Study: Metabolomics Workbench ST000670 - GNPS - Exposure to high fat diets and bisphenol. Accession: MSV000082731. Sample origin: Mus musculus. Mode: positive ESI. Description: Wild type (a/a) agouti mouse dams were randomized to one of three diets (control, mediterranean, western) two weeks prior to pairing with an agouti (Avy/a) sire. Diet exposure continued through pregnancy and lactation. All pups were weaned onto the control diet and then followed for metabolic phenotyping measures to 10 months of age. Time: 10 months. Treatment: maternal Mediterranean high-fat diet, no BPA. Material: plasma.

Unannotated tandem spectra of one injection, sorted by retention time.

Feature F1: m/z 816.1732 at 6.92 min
184.0722 12
185.0758 6
186.0773 6
814.6094 100

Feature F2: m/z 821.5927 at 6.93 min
184.0724 37
526.3227 4
649.5123 14
773.5059 15
774.5071 4
786.6000 3
810.5992 100
811.6025 32
812.5999 8
813.6064 8
814.6141 20
815.6157 11
816.6154 14

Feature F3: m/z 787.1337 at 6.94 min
86.0976 4
124.9998 10
184.0728 100
184.9602 6
185.0752 19
784.0797 4
785.0791 8

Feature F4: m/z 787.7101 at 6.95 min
86.0974 3
124.9996 8
184.0726 100
184.8634 4
184.9595 7
185.0749 32
525.3718 4
785.0804 20

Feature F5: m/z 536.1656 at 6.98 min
149.0439 7
167.0542 9
223.0628 3
225.0433 3
239.0942 5
281.0501 13
299.0612 93
344.9761 14
359.0274 11
415.0349 23
503.1067 32
519.1358 26
536.1642 100

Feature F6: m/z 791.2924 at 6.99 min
184.0728 100
185.0758 50
186.0770 52
187.0804 14
611.5747 5
628.5885 8
629.5854 7
650.5245 6
787.5897 4
788.0798 5
789.0616 4
789.6018 27

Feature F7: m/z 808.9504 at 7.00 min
146.9809 7
184.0727 100
185.0757 4
603.5327 13
625.5157 50
626.5212 8
749.5057 61
750.5108 12
786.5980 16
787.6044 15
788.6051 12
789.6078 6
790.6115 13
791.6156 17
805.9971 5

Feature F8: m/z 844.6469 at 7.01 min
184.0729 36
185.0761 5
786.5989 100
811.6031 12
812.6055 30
844.6498 19

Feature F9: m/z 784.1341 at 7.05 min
184.0722 100
185.0755 5
364.2585 8
387.2888 21
609.5226 6
750.5425 52

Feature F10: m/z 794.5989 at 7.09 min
184.0724 19
341.3044 3
367.3199 1
627.5327 23
653.5477 20
760.5795 1
768.5519 7
786.5986 13
792.0580 1
794.6019 100

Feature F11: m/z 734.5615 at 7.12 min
184.0727 40
720.5864 53
734.5670 100

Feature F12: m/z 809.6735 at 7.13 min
184.0728 100
185.0760 4
604.5380 3
626.5159 16
750.5106 19
774.5983 44
786.6014 5
